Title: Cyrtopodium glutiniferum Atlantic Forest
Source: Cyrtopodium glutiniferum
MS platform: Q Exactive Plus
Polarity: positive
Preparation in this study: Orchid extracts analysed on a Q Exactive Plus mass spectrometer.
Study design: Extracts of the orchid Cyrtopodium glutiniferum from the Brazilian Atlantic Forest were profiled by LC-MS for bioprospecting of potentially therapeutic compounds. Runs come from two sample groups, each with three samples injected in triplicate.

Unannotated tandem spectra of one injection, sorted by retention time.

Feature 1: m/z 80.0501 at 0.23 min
80.050 100
53.039 38

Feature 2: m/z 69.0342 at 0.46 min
69.034 100
53.003 19

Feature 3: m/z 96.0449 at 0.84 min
96.045 100
69.034 17
71.014 5
68.050 3
53.003 2

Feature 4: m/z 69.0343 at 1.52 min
69.034 100
53.003 11
54.006 1
53.998 1

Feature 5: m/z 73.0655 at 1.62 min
56.050 100
55.055 87
73.066 58
57.034 23
53.040 5
53.003 4

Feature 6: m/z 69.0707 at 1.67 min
53.003 100
54.006 7
53.998 5

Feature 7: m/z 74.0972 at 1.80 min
74.097 100
56.050 38
57.034 9
58.066 4
58.030 4
57.054 3

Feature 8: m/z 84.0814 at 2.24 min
84.081 100
82.066 2
67.055 2
56.050 2
57.034 1

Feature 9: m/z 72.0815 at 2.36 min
72.082 100
55.055 63
57.058 26
56.050 5
56.058 4
53.040 3

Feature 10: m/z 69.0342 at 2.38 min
69.034 100
53.003 18

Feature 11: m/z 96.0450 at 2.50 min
96.045 100
69.034 6
68.050 2
71.014 1
53.003 1

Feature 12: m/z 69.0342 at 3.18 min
69.034 100
53.003 15

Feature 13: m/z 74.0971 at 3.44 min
74.097 100
56.050 23
57.034 5
58.030 3
57.054 1
58.066 1

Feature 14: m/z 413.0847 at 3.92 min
413.086 100
70.066 3
107.050 3
111.045 2
137.060 2
84.081 2
350.901 2
252.124 2
69.034 1
197.253 1

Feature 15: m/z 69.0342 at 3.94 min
69.034 100
53.003 17

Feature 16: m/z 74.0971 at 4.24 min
74.097 100
56.050 21
57.034 5
58.030 5
57.054 2

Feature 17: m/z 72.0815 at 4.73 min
72.082 100
55.055 39
57.058 26
56.050 5
56.058 4
53.039 2

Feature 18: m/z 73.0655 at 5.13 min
73.066 100
56.050 48
57.034 11
55.055 11

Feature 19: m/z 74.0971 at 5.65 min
74.097 100
56.050 34
57.034 7
58.030 5
57.054 2

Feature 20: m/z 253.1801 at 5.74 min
85.029 100
236.092 90
81.071 82
176.071 82
98.985 80
235.130 73
81.034 72
218.081 71
93.071 67
110.072 67

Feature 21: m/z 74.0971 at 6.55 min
74.097 100
56.050 20
57.034 6
58.030 4
57.054 1

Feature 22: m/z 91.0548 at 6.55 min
91.055 100
65.039 12
66.043 1

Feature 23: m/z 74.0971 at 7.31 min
74.097 100
56.050 16
57.034 4
58.030 3
58.066 1
57.054 1

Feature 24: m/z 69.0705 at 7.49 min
53.003 100
53.998 7
54.312 6
50.960 6
60.274 5
54.006 5
56.947 5
53.187 5

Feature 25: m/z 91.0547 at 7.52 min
91.055 100
65.039 10
66.043 1

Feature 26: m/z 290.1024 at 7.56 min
290.100 100
147.081 27
237.149 27
217.106 25
219.138 25
119.086 24
101.060 21
171.100 20
107.086 19
107.050 19

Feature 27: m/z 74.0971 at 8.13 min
74.097 100
56.050 12
58.030 3
57.034 3
58.066 1
57.054 1

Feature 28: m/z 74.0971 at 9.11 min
74.097 100
56.050 13
58.030 3
57.034 2
57.054 1

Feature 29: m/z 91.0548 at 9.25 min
91.055 100
65.039 10
66.043 1

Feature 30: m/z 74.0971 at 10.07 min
74.097 100
56.050 13
58.030 3
57.034 2
57.054 1

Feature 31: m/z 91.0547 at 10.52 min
91.055 100
65.039 11
53.003 1
55.055 1
66.043 1

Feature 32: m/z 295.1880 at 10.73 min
295.188 100
184.020 2
88.076 2
232.133 2
260.128 1
278.140 1
95.086 1
277.142 1
278.175 1

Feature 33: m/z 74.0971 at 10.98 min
74.097 100
56.050 11
57.034 3
58.030 2
57.054 1

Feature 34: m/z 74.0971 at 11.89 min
74.097 100
56.050 11
57.034 2
58.030 2
57.054 1

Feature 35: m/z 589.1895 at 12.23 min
589.188 100
137.060 11
347.095 10
130.086 9
427.137 7
107.049 6
496.522 5
210.068 5
204.152 4
202.026 4

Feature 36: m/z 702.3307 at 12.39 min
702.331 100
137.060 13
640.330 13
167.071 9
222.069 9
83.976 7
341.674 7
107.049 7
191.070 7
200.247 6

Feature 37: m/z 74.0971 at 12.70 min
74.097 100
56.050 11
58.030 2
57.034 2
57.054 1

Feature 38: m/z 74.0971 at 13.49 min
74.097 100
56.050 11
58.030 2
57.034 2
57.046 1

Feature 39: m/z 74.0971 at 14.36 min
74.097 100
56.050 11
58.030 3
57.034 3
57.046 1

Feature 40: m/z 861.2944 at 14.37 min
861.293 100
205.047 75
718.913 6
144.013 5
72.105 4

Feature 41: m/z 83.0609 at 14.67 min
83.061 100
56.050 15
55.055 8
57.046 1

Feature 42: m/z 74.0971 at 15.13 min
74.097 100
56.050 10
57.034 2
58.030 2

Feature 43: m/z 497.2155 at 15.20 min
497.214 100
203.052 2
107.050 1
479.265 1
385.170 1
444.334 1
79.055 1
83.044 1

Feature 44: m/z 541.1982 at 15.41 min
301.120 100
541.198 32
302.123 12

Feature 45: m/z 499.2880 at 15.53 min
499.289 100
84.082 3
353.230 3
126.092 2
87.045 2
229.791 2

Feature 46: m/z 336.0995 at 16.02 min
336.099 100
95.086 28
97.065 21
207.092 18
93.070 18
109.102 16
107.086 15
159.117 15
313.031 14
133.101 13

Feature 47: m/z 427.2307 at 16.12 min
427.228 100
74.061 5
120.066 4
67.055 4
387.169 4
211.094 4
97.102 3
102.056 3
70.066 3
125.097 3

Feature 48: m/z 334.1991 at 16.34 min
334.200 100
317.210 5
81.070 5
107.086 4
131.086 4
99.045 4
95.086 3
201.093 3
283.010 3
109.102 3

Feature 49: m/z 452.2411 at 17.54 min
452.241 100
353.229 6
99.045 5
224.135 4

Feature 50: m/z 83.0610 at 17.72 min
83.061 100
56.050 11
55.055 8

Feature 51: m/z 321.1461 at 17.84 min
321.145 100
303.158 2
109.101 2
121.101 2
303.231 2
82.945 1
93.070 1
67.055 1
69.070 1

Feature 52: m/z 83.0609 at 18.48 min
83.061 100
56.050 11
55.055 5

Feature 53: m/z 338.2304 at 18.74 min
338.231 100
95.086 7
62.061 6
90.055 6
101.060 6
81.070 5
121.102 5
93.070 5
285.120 4
69.070 4

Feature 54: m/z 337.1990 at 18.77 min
337.198 100
109.102 4
245.040 3
77.096 3
81.034 3
133.101 3

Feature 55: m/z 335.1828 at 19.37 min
335.182 100
335.220 53

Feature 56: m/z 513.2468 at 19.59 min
513.248 100
187.204 3
277.709 2
65.934 2

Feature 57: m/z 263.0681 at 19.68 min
263.066 100
95.086 5
111.045 4
93.070 3
164.920 3
121.101 3
105.071 3
107.086 3
235.088 3
217.098 3

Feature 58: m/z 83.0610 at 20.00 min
83.061 100
56.050 12
55.055 6
52.965 1
53.077 1

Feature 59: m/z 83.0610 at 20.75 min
83.061 100
56.050 14
55.055 3
66.285 2
53.723 2
63.469 2
60.605 1
59.443 1

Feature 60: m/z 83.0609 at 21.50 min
83.061 100
56.050 11
55.055 4
70.830 2
62.727 2

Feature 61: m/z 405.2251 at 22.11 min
405.222 100
388.243 4
81.070 4
392.791 2
121.102 2
399.433 2
85.950 2
72.963 2

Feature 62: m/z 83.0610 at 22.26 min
83.061 100
56.050 20
79.066 3
52.937 3

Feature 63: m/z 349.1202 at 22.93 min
349.121 100
314.066 1
90.977 1
89.060 1
71.086 1
70.894 1
64.027 1

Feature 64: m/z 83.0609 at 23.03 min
83.061 100
56.050 8
55.762 5

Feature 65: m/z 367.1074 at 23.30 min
367.108 100
69.071 6
123.117 5
91.055 5
95.086 5
93.071 4
91.934 4
67.055 4
204.190 4
81.070 4

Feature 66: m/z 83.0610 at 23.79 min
83.061 100
56.050 6
75.430 5

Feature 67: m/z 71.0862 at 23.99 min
55.055 100
53.003 53
57.058 42
56.050 10
51.212 8
68.110 8
67.143 7

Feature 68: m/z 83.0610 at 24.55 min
83.061 100
56.050 11
64.720 5
53.819 5
54.402 5
